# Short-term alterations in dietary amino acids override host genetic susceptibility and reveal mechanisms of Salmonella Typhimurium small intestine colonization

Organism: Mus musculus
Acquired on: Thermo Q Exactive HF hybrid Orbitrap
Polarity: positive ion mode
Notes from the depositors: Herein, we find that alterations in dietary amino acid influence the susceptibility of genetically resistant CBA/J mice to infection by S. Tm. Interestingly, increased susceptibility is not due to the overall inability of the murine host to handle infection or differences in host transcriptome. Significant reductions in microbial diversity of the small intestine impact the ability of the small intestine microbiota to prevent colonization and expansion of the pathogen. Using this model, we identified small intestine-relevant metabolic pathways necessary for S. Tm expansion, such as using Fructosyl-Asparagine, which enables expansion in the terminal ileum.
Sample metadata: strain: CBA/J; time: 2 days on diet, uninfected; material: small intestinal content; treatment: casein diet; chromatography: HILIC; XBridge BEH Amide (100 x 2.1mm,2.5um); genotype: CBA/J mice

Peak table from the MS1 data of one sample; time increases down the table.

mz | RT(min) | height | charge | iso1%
430.364 | 1.30 | 4.0e5 | - | -
208.170 | 1.30 | 3.9e5 | - | -
193.159 | 1.30 | 3.9e5 | - | -
135.117 | 1.30 | 3.9e5 | - | -
313.237 | 1.30 | 3.8e5 | - | -
634.452 | 1.30 | 3.7e5 | - | -
590.426 | 1.30 | 3.5e5 | - | -
213.149 | 1.30 | 3.4e5 | - | -
458.347 | 1.30 | 3.4e5 | - | -
578.317 | 1.30 | 3.3e5 | - | -
504.280 | 1.30 | 3.2e5 | - | -
424.254 | 1.30 | 3.2e5 | - | -
596.328 | 1.30 | 3.2e5 | - | -
431.218 | 1.30 | 3.2e5 | - | -
380.228 | 1.30 | 2.3e6 | 1 | 19
101.060 | 1.30 | 6.9e5 | - | -
239.164 | 1.30 | 4.2e5 | - | -
331.129 | 1.30 | 3.8e5 | - | -
256.227 | 1.30 | 3.6e5 | - | -
387.180 | 1.30 | 1.9e6 | 1 | 26
315.134 | 1.30 | 1.5e6 | 1 | 19
295.227 | 1.30 | 1.3e6 | 1 | 24
422.238 | 1.30 | 7.1e5 | - | -
438.270 | 1.30 | 6.3e5 | - | -
171.102 | 1.30 | 5.8e5 | - | -
538.286 | 1.30 | 4.0e5 | - | -
524.307 | 1.30 | 3.9e5 | - | -
496.275 | 1.30 | 3.8e5 | - | -
480.244 | 1.30 | 3.2e5 | - | -
137.096 | 1.31 | 6.9e5 | - | -
141.091 | 1.31 | 5.6e5 | - | -
153.091 | 1.31 | 5.4e5 | - | -
528.301 | 1.31 | 5.3e5 | - | -
125.096 | 1.31 | 4.3e5 | - | -
244.154 | 1.31 | 4.2e5 | - | -
380.337 | 1.31 | 4.1e5 | - | -
424.363 | 1.31 | 3.4e5 | - | -
99.081 | 1.31 | 3.4e5 | - | -
283.154 | 1.31 | 3.4e5 | - | -
526.431 | 1.31 | 3.3e5 | - | -
311.221 | 1.31 | 3.2e5 | - | -
179.107 | 1.31 | 4.9e5 | - | -
157.086 | 1.31 | 4.1e5 | - | -
478.301 | 1.31 | 3.7e5 | - | -
118.065 | 1.31 | 3.6e5 | - | -
107.086 | 1.31 | 3.6e5 | - | -
599.286 | 1.31 | 3.4e5 | - | -
512.307 | 1.31 | 3.1e5 | - | -
273.170 | 1.31 | 3.0e5 | - | -
450.270 | 1.32 | 1.1e6 | 1 | 22
376.233 | 1.32 | 1.0e6 | - | -
155.118 | 1.32 | 7.7e5 | - | -
628.195 | 1.32 | 7.1e5 | 1 | 49
279.093 | 1.32 | 6.8e5 | - | -
293.196 | 1.32 | 5.3e5 | - | -
167.107 | 1.32 | 4.7e5 | - | -
211.169 | 1.32 | 4.7e5 | - | -
482.405 | 1.32 | 3.9e5 | - | -
276.144 | 1.32 | 3.7e5 | - | -
127.075 | 1.32 | 3.6e5 | - | -
323.058 | 1.32 | 3.5e5 | - | -
364.233 | 1.32 | 1.0e6 | - | -
255.207 | 1.32 | 5.7e5 | - | -
408.205 | 1.32 | 5.5e5 | - | -
255.232 | 1.32 | 4.8e5 | - | -
346.186 | 1.32 | 4.4e5 | - | -
290.196 | 1.32 | 4.4e5 | - | -
504.319 | 1.32 | 3.2e5 | - | -
193.122 | 1.32 | 3.1e5 | - | -
394.207 | 1.33 | 4.3e5 | - | -
310.222 | 1.33 | 4.0e5 | - | -
229.143 | 1.33 | 3.3e5 | - | -
274.165 | 1.34 | 1.1e6 | - | -
320.207 | 1.34 | 7.8e5 | - | -
211.133 | 1.34 | 7.7e5 | - | -
272.222 | 1.34 | 5.5e5 | - | -
272.149 | 1.34 | 5.3e5 | - | -
394.243 | 1.34 | 4.7e5 | - | -
246.170 | 1.34 | 4.7e5 | - | -
332.207 | 1.34 | 4.7e5 | - | -
254.211 | 1.34 | 3.9e5 | - | -
647.271 | 1.34 | 3.9e5 | 1 | 36
239.128 | 1.34 | 3.2e5 | - | -
253.143 | 1.34 | 3.1e5 | - | -
609.365 | 1.34 | 9.0e5 | 1 | 41
214.180 | 1.34 | 8.9e5 | 1 | 15
607.349 | 1.34 | 8.0e5 | 1 | 38
350.181 | 1.34 | 5.5e5 | - | -
320.170 | 1.34 | 5.2e5 | - | -
468.389 | 1.34 | 4.5e5 | - | -
213.112 | 1.34 | 4.3e5 | - | -
592.372 | 1.34 | 3.3e5 | - | -
325.201 | 1.34 | 3.3e5 | - | -
207.159 | 1.34 | 2.0e6 | - | -
227.200 | 1.34 | 5.7e5 | - | -
512.416 | 1.34 | 4.0e5 | - | -
548.346 | 1.34 | 3.7e5 | - | -
408.311 | 1.34 | 3.0e5 | - | -
341.196 | 1.35 | 3.1e5 | - | -
584.263 | 1.35 | 3.4e5 | - | -
267.159 | 1.35 | 3.1e5 | - | -
200.165 | 1.36 | 7.3e5 | - | -
197.117 | 1.36 | 3.6e5 | - | -
260.149 | 1.36 | 8.8e5 | 1 | 14
391.284 | 1.37 | 9.8e5 | 1 | 27
585.271 | 1.37 | 8.6e5 | 1 | 33
109.065 | 1.37 | 4.4e5 | - | -
326.378 | 1.37 | 1.1e6 | - | -
215.128 | 1.37 | 5.5e5 | - | -
225.112 | 1.37 | 3.1e5 | - | -
352.196 | 1.37 | 8.4e5 | 1 | 15
255.123 | 1.37 | 6.1e5 | - | -
165.091 | 1.37 | 4.4e5 | - | -
266.173 | 1.38 | 8.5e5 | 1 | 14
366.212 | 1.38 | 4.3e5 | - | -
266.160 | 1.38 | 3.1e5 | - | -
171.149 | 1.38 | 2.8e6 | - | -
123.080 | 1.38 | 2.6e6 | 1 | 9
563.265 | 1.38 | 8.8e5 | 1 | 38
332.331 | 1.38 | 8.1e5 | 1 | 33
292.175 | 1.38 | 7.0e5 | - | -
615.315 | 1.38 | 5.5e5 | 1 | 44
288.228 | 1.38 | 5.4e5 | - | -
145.122 | 1.38 | 5.1e5 | - | -
204.123 | 1.38 | 5.1e5 | - | -
181.122 | 1.38 | 4.3e5 | - | -
294.191 | 1.38 | 3.8e5 | - | -
426.233 | 1.38 | 3.8e5 | - | -
125.060 | 1.38 | 3.7e5 | - | -
180.175 | 1.38 | 3.3e5 | - | -
266.196 | 1.38 | 3.0e5 | - | -
278.160 | 1.39 | 2.6e6 | 1 | 12
617.331 | 1.39 | 1.6e6 | 1 | 36
133.086 | 1.39 | 9.1e5 | - | -
89.060 | 1.39 | 7.4e5 | - | -
384.295 | 1.39 | 6.3e5 | 1 | 21
591.318 | 1.39 | 4.8e5 | 1 | 32
243.123 | 1.39 | 4.1e5 | - | -
340.357 | 1.39 | 3.8e5 | - | -
151.097 | 1.39 | 2.2e6 | 1 | 7
115.075 | 1.39 | 1.1e6 | - | -
252.217 | 1.39 | 1.0e6 | 1 | 15
597.365 | 1.39 | 8.1e5 | 1 | 50
410.238 | 1.39 | 7.5e5 | 1 | 21
324.202 | 1.39 | 7.0e5 | - | -
289.248 | 1.39 | 5.6e5 | - | -
109.101 | 1.39 | 5.1e5 | - | -
155.107 | 1.39 | 4.8e5 | - | -
245.211 | 1.39 | 3.7e5 | - | -
169.086 | 1.40 | 1.8e6 | 1 | 11
180.102 | 1.40 | 1.2e6 | 1 | 12
304.300 | 1.40 | 8.2e5 | 1 | 27
249.170 | 1.40 | 6.4e5 | 1 | 15
216.196 | 1.40 | 5.9e5 | - | -
201.112 | 1.40 | 3.8e5 | - | -
336.201 | 1.40 | 2.5e6 | 1 | 14
352.233 | 1.40 | 3.9e5 | - | -
199.169 | 1.41 | 5.1e5 | - | -
262.165 | 1.41 | 8.8e5 | - | -
245.138 | 1.41 | 4.6e5 | - | -
338.342 | 1.41 | 2.1e6 | 1 | 25
212.165 | 1.41 | 1.2e6 | 1 | 14
230.175 | 1.41 | 8.9e5 | - | -
326.254 | 1.42 | 1.0e6 | 1 | 17
172.133 | 1.42 | 8.1e5 | 1 | 12
186.149 | 1.42 | 3.1e5 | - | -
218.139 | 1.42 | 3.1e5 | - | -
309.227 | 1.42 | 2.4e6 | 1 | 17
227.128 | 1.42 | 9.1e5 | - | -
348.274 | 1.43 | 6.1e5 | - | -
309.206 | 1.43 | 5.7e5 | - | -
342.373 | 1.43 | 4.8e5 | 1 | 28
183.102 | 1.43 | 1.1e6 | - | -
702.213 | 1.43 | 4.3e5 | 1 | 58
227.164 | 1.43 | 3.8e5 | - | -
284.331 | 1.43 | 3.7e5 | - | -
441.202 | 1.44 | 2.7e6 | 1 | 24
655.276 | 1.44 | 3.6e5 | 1 | 41
198.149 | 1.44 | 1.2e6 | 1 | 14
361.314 | 1.44 | 9.5e5 | 1 | 29
216.160 | 1.44 | 7.3e5 | 1 | 14
411.191 | 1.45 | 6.4e5 | - | -
273.167 | 1.45 | 3.0e5 | - | -
354.337 | 1.46 | 1.8e6 | 1 | 22
258.279 | 1.46 | 4.9e5 | 1 | 21
295.212 | 1.47 | 6.6e5 | 1 | 16
318.279 | 1.47 | 6.5e5 | 1 | 23
303.170 | 1.47 | 9.1e5 | - | -
348.326 | 1.47 | 3.6e5 | 1 | 20
134.060 | 1.47 | 3.4e5 | - | -
279.232 | 1.48 | 2.6e6 | 1 | 19
362.305 | 1.48 | 5.5e5 | - | -
432.242 | 1.48 | 3.8e5 | - | -
359.189 | 1.48 | 1.0e6 | - | -
399.181 | 1.48 | 7.2e5 | 1 | 18
466.353 | 1.48 | 3.5e5 | - | -
230.248 | 1.49 | 1.9e6 | 1 | 14
214.253 | 1.49 | 1.2e6 | 1 | 17
377.199 | 1.49 | 7.4e5 | 1 | 19
184.133 | 1.49 | 3.6e5 | - | -
392.210 | 1.49 | 2.8e6 | 1 | 21
277.216 | 1.49 | 1.0e6 | 1 | 19
333.144 | 1.49 | 4.2e5 | 1 | 22
261.124 | 1.49 | 3.1e5 | - | -
284.170 | 1.50 | 3.2e5 | - | -
74.096 | 1.51 | 3.0e6 | - | -
320.295 | 1.51 | 7.1e5 | 1 | 21
217.180 | 1.51 | 3.3e5 | - | -
237.170 | 1.51 | 1.6e6 | 1 | 13
430.389 | 1.51 | 7.2e5 | 1 | 23
181.026 | 1.51 | 5.3e5 | - | -
402.358 | 1.51 | 6.4e5 | - | -
264.054 | 1.52 | 1.3e6 | 1 | 9
370.331 | 1.52 | 1.7e6 | 1 | 25
334.274 | 1.52 | 8.2e5 | 1 | 27
193.144 | 1.52 | 6.1e5 | - | -
281.196 | 1.52 | 4.0e5 | - | -
289.118 | 1.53 | 5.8e5 | - | -
383.330 | 1.53 | 6.2e5 | 1 | 41
324.217 | 1.53 | 3.3e5 | - | -
426.321 | 1.54 | 2.4e6 | 1 | 33
468.262 | 1.54 | 1.0e6 | 1 | 28
599.286 | 1.54 | 4.3e5 | - | -
622.431 | 1.54 | 3.3e5 | - | -
524.371 | 1.54 | 1.2e6 | 1 | 29
170.118 | 1.54 | 1.1e6 | - | -
482.347 | 1.54 | 7.0e5 | 1 | 25
456.332 | 1.54 | 6.8e5 | - | -
626.426 | 1.54 | 6.5e5 | 1 | 54
534.346 | 1.54 | 5.4e5 | 1 | 47
362.253 | 1.54 | 5.1e5 | - | -
270.191 | 1.54 | 5.1e5 | - | -
188.128 | 1.54 | 4.9e5 | - | -
557.362 | 1.54 | 4.6e5 | - | -
426.194 | 1.54 | 4.5e5 | - | -
85.029 | 1.54 | 4.3e5 | - | -
412.306 | 1.54 | 4.2e5 | - | -
382.259 | 1.54 | 4.0e5 | - | -
105.954 | 1.54 | 3.8e5 | - | -
641.318 | 1.54 | 3.6e5 | 1 | 44
367.336 | 1.54 | 3.4e5 | - | -
544.294 | 1.54 | 3.1e5 | - | -
598.432 | 1.55 | 3.0e6 | 1 | 38
564.356 | 1.55 | 2.7e6 | 1 | 29
548.325 | 1.55 | 2.3e6 | 1 | 31
591.317 | 1.55 | 1.7e6 | - | -
520.340 | 1.55 | 1.6e6 | 1 | 41
375.193 | 1.55 | 1.5e6 | 1 | 24
86.824 | 1.55 | 1.5e6 | - | -
379.224 | 1.55 | 1.1e6 | - | -
640.405 | 1.55 | 1.0e6 | 1 | 52
385.346 | 1.55 | 1.0e6 | 1 | 34
401.341 | 1.55 | 8.7e5 | 1 | 42
579.390 | 1.55 | 8.7e5 | 1 | 54
272.258 | 1.55 | 8.4e5 | - | -
103.956 | 1.55 | 8.3e5 | - | -
484.363 | 1.55 | 8.0e5 | 1 | 34
171.138 | 1.55 | 7.9e5 | - | -
546.310 | 1.55 | 7.2e5 | - | -
628.405 | 1.55 | 7.2e5 | 1 | 39
429.372 | 1.55 | 7.1e5 | 1 | 36
573.357 | 1.55 | 6.9e5 | - | -
359.198 | 1.55 | 6.9e5 | 1 | 23
428.210 | 1.55 | 6.8e5 | - | -
416.228 | 1.55 | 6.7e5 | - | -
404.210 | 1.55 | 6.6e5 | 1 | 27
640.442 | 1.55 | 6.3e5 | 1 | 42
418.258 | 1.55 | 6.1e5 | 1 | 35
611.344 | 1.55 | 6.0e5 | 1 | 40
87.074 | 1.55 | 5.7e5 | - | -
480.332 | 1.55 | 4.8e5 | - | -
343.295 | 1.55 | 4.8e5 | - | -
561.379 | 1.55 | 4.6e5 | - | -
353.268 | 1.55 | 4.3e5 | - | -
562.304 | 1.55 | 4.0e5 | - | -
235.181 | 1.55 | 3.9e5 | - | -
342.300 | 1.55 | 3.7e5 | - | -
609.329 | 1.55 | 3.7e5 | - | -
306.243 | 1.55 | 3.4e5 | - | -
614.317 | 1.55 | 3.4e5 | - | -
87.075 | 1.55 | 3.3e5 | - | -
599.355 | 1.55 | 3.1e5 | - | -
412.236 | 1.55 | 3.1e5 | - | -
518.314 | 1.55 | 3.0e5 | - | -
415.357 | 1.55 | 3.0e5 | - | -
151.075 | 1.55 | 3.0e5 | - | -
593.333 | 1.55 | 3.3e6 | 1 | 36
146.980 | 1.55 | 3.2e6 | 1 | 6
358.368 | 1.55 | 3.2e6 | 1 | 25
86.823 | 1.55 | 3.0e6 | - | -
372.347 | 1.55 | 2.2e6 | 1 | 22
612.410 | 1.55 | 1.6e6 | 1 | 34
377.209 | 1.55 | 1.6e6 | - | -
114.091 | 1.55 | 1.3e6 | - | -
522.355 | 1.55 | 1.2e6 | - | -
345.664 | 1.55 | 1.1e6 | 2 | 31
348.944 | 1.55 | 9.9e5 | - | -
642.421 | 1.55 | 7.5e5 | 1 | 47
165.091 | 1.55 | 7.0e5 | - | -
375.329 | 1.55 | 6.9e5 | - | -
544.340 | 1.55 | 6.9e5 | 1 | 38
371.070 | 1.55 | 6.7e5 | - | -
562.341 | 1.55 | 6.3e5 | - | -
585.270 | 1.55 | 6.0e5 | - | -
393.204 | 1.55 | 5.9e5 | - | -
626.390 | 1.55 | 5.5e5 | 1 | 48
410.290 | 1.55 | 4.9e5 | 1 | 41
570.327 | 1.55 | 4.7e5 | - | -
591.389 | 1.55 | 4.7e5 | - | -
300.290 | 1.55 | 4.6e5 | - | -
229.155 | 1.55 | 4.6e5 | - | -
373.274 | 1.55 | 4.3e5 | - | -
482.324 | 1.55 | 3.7e5 | - | -
571.341 | 1.55 | 3.5e5 | - | -
135.117 | 1.55 | 3.5e5 | - | -
605.333 | 1.55 | 3.5e5 | - | -
345.657 | 1.55 | 3.4e5 | - | -
386.326 | 1.55 | 3.4e5 | - | -
595.383 | 1.55 | 3.2e5 | - | -
559.363 | 1.55 | 3.1e5 | - | -
436.378 | 1.55 | 3.1e5 | - | -
212.118 | 1.55 | 1.4e6 | 1 | 15
346.292 | 1.55 | 1.0e6 | - | -
430.316 | 1.55 | 9.4e5 | 1 | 28
529.294 | 1.55 | 8.1e5 | 1 | 31
357.182 | 1.55 | 7.2e5 | 1 | 31
614.427 | 1.55 | 6.3e5 | 1 | 52
223.154 | 1.55 | 6.2e5 | - | -
516.299 | 1.55 | 6.1e5 | 1 | 29
209.138 | 1.55 | 5.8e5 | - | -
346.223 | 1.55 | 5.4e5 | - | -
538.320 | 1.55 | 5.2e5 | 1 | 41
162.076 | 1.55 | 4.8e5 | - | -
402.194 | 1.55 | 4.3e5 | - | -
458.348 | 1.55 | 4.3e5 | - | -
145.986 | 1.55 | 3.9e5 | - | -
344.280 | 1.55 | 3.6e5 | - | -
361.214 | 1.55 | 3.6e5 | - | -
428.301 | 1.55 | 3.4e5 | - | -
348.951 | 1.55 | 3.3e5 | - | -
253.165 | 1.55 | 3.2e5 | - | -
361.314 | 1.55 | 3.0e5 | - | -
314.217 | 1.55 | 3.0e5 | - | -
116.071 | 1.56 | 6.5e5 | - | -
420.274 | 1.56 | 6.2e5 | - | -
189.149 | 1.56 | 6.1e5 | - | -
700.337 | 1.56 | 6.0e5 | 1 | 48
592.321 | 1.56 | 6.0e5 | - | -
285.206 | 1.56 | 5.5e5 | - | -
568.340 | 1.56 | 5.1e5 | - | -
91.055 | 1.56 | 4.3e5 | - | -
564.320 | 1.56 | 3.9e5 | - | -
449.326 | 1.56 | 3.5e5 | - | -
578.336 | 1.56 | 3.4e5 | - | -
530.315 | 1.56 | 3.4e5 | - | -
378.300 | 1.56 | 3.1e5 | - | -
426.285 | 1.56 | 3.1e5 | - | -
499.382 | 1.56 | 3.0e5 | - | -
534.309 | 1.56 | 1.1e6 | 1 | 34
500.284 | 1.56 | 4.3e5 | - | -
155.154 | 1.56 | 3.5e5 | - | -
523.359 | 1.56 | 3.4e5 | - | -
522.325 | 1.56 | 3.3e5 | - | -
384.274 | 1.56 | 3.0e5 | - | -
648.374 | 1.57 | 6.4e5 | 1 | 42
517.311 | 1.57 | 7.0e5 | - | -
436.269 | 1.57 | 5.3e5 | - | -
484.289 | 1.57 | 4.6e5 | - | -
105.070 | 1.57 | 3.1e5 | - | -
499.292 | 1.58 | 2.2e6 | - | -
514.302 | 1.58 | 1.3e6 | - | -
997.585 | 1.58 | 9.1e5 | 1 | 66
536.325 | 1.58 | 4.5e5 | - | -
494.257 | 1.58 | 3.0e5 | - | -
556.330 | 1.58 | 6.9e5 | - | -
92.037 | 1.58 | 8.6e5 | - | -
478.262 | 1.58 | 4.6e5 | 1 | 45
116.071 | 1.58 | 4.2e5 | - | -
126.022 | 1.58 | 3.4e5 | - | -
462.267 | 1.58 | 3.2e5 | - | -
499.320 | 1.59 | 4.1e5 | - | -
432.280 | 1.60 | 6.2e5 | - | -
476.307 | 1.60 | 5.2e5 | - | -
503.303 | 1.60 | 4.8e5 | - | -
650.390 | 1.60 | 4.2e5 | - | -
999.601 | 1.60 | 1.8e6 | 1 | 62
581.355 | 1.60 | 4.0e5 | 1 | 20
995.569 | 1.61 | 5.2e5 | 1 | 65
580.351 | 1.62 | 1.2e6 | - | -
388.254 | 1.62 | 4.7e5 | - | -
402.285 | 1.62 | 4.7e5 | - | -
74.096 | 1.62 | 2.2e6 | - | -
514.283 | 1.62 | 2.9e6 | 1 | 31
100.076 | 1.62 | 2.1e6 | - | -
497.276 | 1.62 | 1.5e6 | - | -
1013.579 | 1.62 | 3.9e5 | 1 | 69
559.341 | 1.64 | 3.3e5 | 1 | 32
545.362 | 1.64 | 3.1e5 | - | -
229.097 | 1.64 | 5.8e5 | - | -
522.286 | 1.65 | 7.9e5 | 1 | 35
